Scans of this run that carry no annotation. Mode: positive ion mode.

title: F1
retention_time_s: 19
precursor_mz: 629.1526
mz: [536.9978, 424.9879, 393.0225, 375.0114, 359.0485, 353.0312, 350.0106, 349.0531, 338.0634, 337.0616, 331.0487, 315.0767, 305.0632, 293.0944, 279.0580, 258.9826, 236.9965, 234.9752, 233.0524, 221.0843, 204.0211, 160.0608]
rel: [2, 2, 7, 5, 2, 1, 2, 2, 14, 100, 4, 12, 1, 4, 3, 3, 2, 1, 2, 2, 4, 4]

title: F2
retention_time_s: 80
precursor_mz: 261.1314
mz: [261.1295, 142.0471, 132.1021, 86.0958, 84.9572, 84.0433]
rel: [100, 8, 5, 9, 7, 20]

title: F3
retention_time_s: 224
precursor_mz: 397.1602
mz: [397.1586, 362.1833, 361.1844, 82.9420]
rel: [100, 1, 6, 1]

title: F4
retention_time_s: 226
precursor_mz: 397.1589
mz: [397.1600, 361.1815, 250.1809, 236.1302]
rel: [100, 7, 1, 1]

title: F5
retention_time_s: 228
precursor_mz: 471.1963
mz: [471.1965, 468.2599, 436.2231, 435.2184, 361.1815, 353.0882, 156.0767]
rel: [100, 1, 1, 10, 1, 1, 1]

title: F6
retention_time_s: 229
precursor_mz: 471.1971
mz: [471.1968, 435.2228, 353.0867, 318.0594]
rel: [100, 8, 2, 2]

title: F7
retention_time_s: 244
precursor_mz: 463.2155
mz: [463.2142, 403.1927]
rel: [100, 6]

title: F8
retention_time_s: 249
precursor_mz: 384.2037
mz: [384.2055, 382.6937, 89.0582]
rel: [100, 6, 6]

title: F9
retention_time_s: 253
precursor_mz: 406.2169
mz: [406.2165, 404.2069, 246.1844, 218.1897, 218.0968, 189.0429]
rel: [100, 6, 9, 4, 4, 4]

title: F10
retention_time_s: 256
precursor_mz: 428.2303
mz: [428.2295, 426.2288, 425.2180, 385.0024, 177.1125, 133.0855, 89.0586]
rel: [100, 5, 4, 3, 4, 5, 7]

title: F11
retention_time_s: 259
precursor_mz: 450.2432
mz: [450.2433, 447.2279, 417.2138, 251.0759, 133.0853, 89.0579]
rel: [100, 2, 3, 2, 2, 3]

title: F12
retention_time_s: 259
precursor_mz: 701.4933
mz: [701.4942, 644.0111]
rel: [100, 4]

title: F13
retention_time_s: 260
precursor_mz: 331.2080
mz: [331.2076, 329.1915, 301.1228, 283.1114, 283.0842, 255.1123, 240.0853, 227.1177, 227.0762, 210.0926, 146.0939]
rel: [100, 5, 3, 2, 2, 16, 4, 9, 2, 3, 2]

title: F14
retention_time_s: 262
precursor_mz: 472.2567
mz: [472.2558, 469.7506, 469.2433, 452.2598, 291.2151, 290.2080, 229.0714, 100.9885]
rel: [100, 4, 3, 1, 2, 4, 2, 2]

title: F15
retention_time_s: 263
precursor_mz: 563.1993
mz: [563.1998, 529.2139, 528.2232, 527.2186, 491.2433, 389.2333, 351.1273]
rel: [100, 4, 2, 10, 2, 1, 2]

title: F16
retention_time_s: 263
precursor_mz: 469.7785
mz: [467.2846, 452.2709, 290.2072, 89.0600]
rel: [57, 53, 100, 80]

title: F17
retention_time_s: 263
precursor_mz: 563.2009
mz: [563.1977, 561.2916, 529.2153, 528.2241, 527.2269, 491.2462, 428.9687, 389.2263, 345.1868]
rel: [100, 2, 4, 2, 11, 3, 1, 4, 4]

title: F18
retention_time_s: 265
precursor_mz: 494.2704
mz: [494.2690, 492.3010, 492.1648, 491.7678, 491.2614, 491.1611, 455.1840, 333.2261, 332.2230, 320.1268, 271.1070, 196.0883, 190.1211]
rel: [100, 6, 14, 2, 4, 40, 4, 3, 8, 3, 2, 3, 3]

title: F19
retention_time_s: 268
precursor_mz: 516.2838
mz: [516.2829, 514.2726, 513.2621, 385.0528, 349.0393, 333.0598, 162.0933]
rel: [100, 1, 4, 3, 2, 3, 2]

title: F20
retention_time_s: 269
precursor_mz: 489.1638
mz: [489.1625, 455.1796, 453.1900, 428.2672, 385.0474]
rel: [100, 6, 7, 3, 3]

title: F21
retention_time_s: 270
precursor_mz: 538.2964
mz: [538.2968, 536.3184, 535.7946, 535.2985, 209.1186, 207.0803, 142.9397, 133.0845]
rel: [100, 4, 2, 2, 4, 2, 2, 2]

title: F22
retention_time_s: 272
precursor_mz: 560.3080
mz: [560.3090, 558.2977, 557.2961, 387.2147, 264.0595, 199.0191, 142.9349, 133.0842]
rel: [100, 2, 2, 7, 2, 4, 2, 2]

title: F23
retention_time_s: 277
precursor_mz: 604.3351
mz: [604.3345, 602.3633, 299.1429]
rel: [100, 2, 4]

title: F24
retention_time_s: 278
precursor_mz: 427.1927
mz: [427.1941, 425.2635, 425.2098, 424.2684, 140.0690]
rel: [100, 14, 12, 12, 5]

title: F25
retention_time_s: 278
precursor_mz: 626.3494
mz: [626.3488, 624.3356, 624.0364, 623.3485, 623.0308, 622.0287, 589.3084, 559.0130, 542.0181, 541.0080, 540.0084, 477.9854, 133.0863]
rel: [49, 2, 23, 4, 100, 4, 3, 4, 3, 9, 2, 2, 2]

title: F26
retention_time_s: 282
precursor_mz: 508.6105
mz: [508.6113, 506.2336, 492.2949, 478.2842, 364.2466, 347.2373, 346.2393, 89.0594]
rel: [11, 10, 12, 12, 19, 20, 100, 13]

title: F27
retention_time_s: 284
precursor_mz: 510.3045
mz: [510.3048, 508.2921, 507.3015, 478.2672, 347.2438, 346.2368, 314.2104, 177.0884]
rel: [100, 12, 8, 5, 11, 38, 7, 5]

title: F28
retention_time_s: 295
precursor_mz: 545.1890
mz: [545.1894, 509.2114, 194.9348, 162.9167]
rel: [100, 9, 4, 3]

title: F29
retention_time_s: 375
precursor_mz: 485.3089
mz: [485.3062, 483.2877, 81.0691]
rel: [100, 13, 3]

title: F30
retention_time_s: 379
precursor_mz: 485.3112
mz: [485.3090, 483.2957]
rel: [100, 11]

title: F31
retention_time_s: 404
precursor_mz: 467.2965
mz: [467.2979, 465.2795, 373.2301, 194.9310]
rel: [100, 24, 6, 7]

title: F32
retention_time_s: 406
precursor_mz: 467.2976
mz: [467.2973, 465.2803, 464.2710]
rel: [100, 24, 7]

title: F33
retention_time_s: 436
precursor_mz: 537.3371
mz: [537.3400, 499.3131, 467.2995, 194.9342]
rel: [100, 8, 5, 6]

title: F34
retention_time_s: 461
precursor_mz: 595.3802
mz: [595.3810, 593.3908]
rel: [100, 5]

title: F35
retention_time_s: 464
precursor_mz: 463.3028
mz: [463.3026, 461.3299, 345.2369, 165.0886]
rel: [100, 6, 9, 34]

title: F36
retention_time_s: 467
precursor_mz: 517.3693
mz: [517.3704, 446.2339, 440.2138, 343.2206, 252.8979, 80.9455]
rel: [100, 12, 2, 6, 2, 3]

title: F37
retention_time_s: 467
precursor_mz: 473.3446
mz: [473.3440, 471.3136, 142.0277, 140.0368]
rel: [100, 2, 2, 19]

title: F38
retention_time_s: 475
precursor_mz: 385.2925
mz: [385.2916, 355.2185, 343.2296, 337.2044, 325.3279, 324.3230, 297.2794]
rel: [100, 4, 4, 9, 3, 7, 11]

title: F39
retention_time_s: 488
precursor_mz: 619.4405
mz: [619.4386, 602.0242, 559.0199, 558.0193, 541.0088, 540.0058, 478.9805, 477.9923, 475.9933, 457.9857, 455.9855, 416.9543, 415.9661, 413.9743, 411.9818, 393.9692, 391.9734, 373.9583, 354.9395, 353.9524, 352.9496, 351.9559, 343.2219, 333.9466, 331.9520, 321.2423, 291.9406, 290.9302, 289.9433, 269.9375, 268.9882, 245.9408, 204.9806, 185.9474, 132.9857, 125.9894]
rel: [100, 3, 3, 33, 6, 90, 3, 38, 27, 6, 13, 4, 12, 16, 2, 10, 3, 3, 2, 4, 3, 9, 2, 3, 11, 3, 4, 2, 2, 4, 2, 2, 2, 2, 2, 3]

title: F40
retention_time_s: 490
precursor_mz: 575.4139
mz: [575.4131, 573.3746, 353.2314, 317.2049]
rel: [100, 5, 2, 3]

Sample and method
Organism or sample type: Homo sapiens
Instrument: maXis
Preparation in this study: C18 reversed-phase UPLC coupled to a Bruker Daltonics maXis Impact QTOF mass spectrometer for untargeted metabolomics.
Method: C18 RP-UPLC, Bruker maXis Impact
Title: ONR Fecal match - ONR Plasma match
Accession: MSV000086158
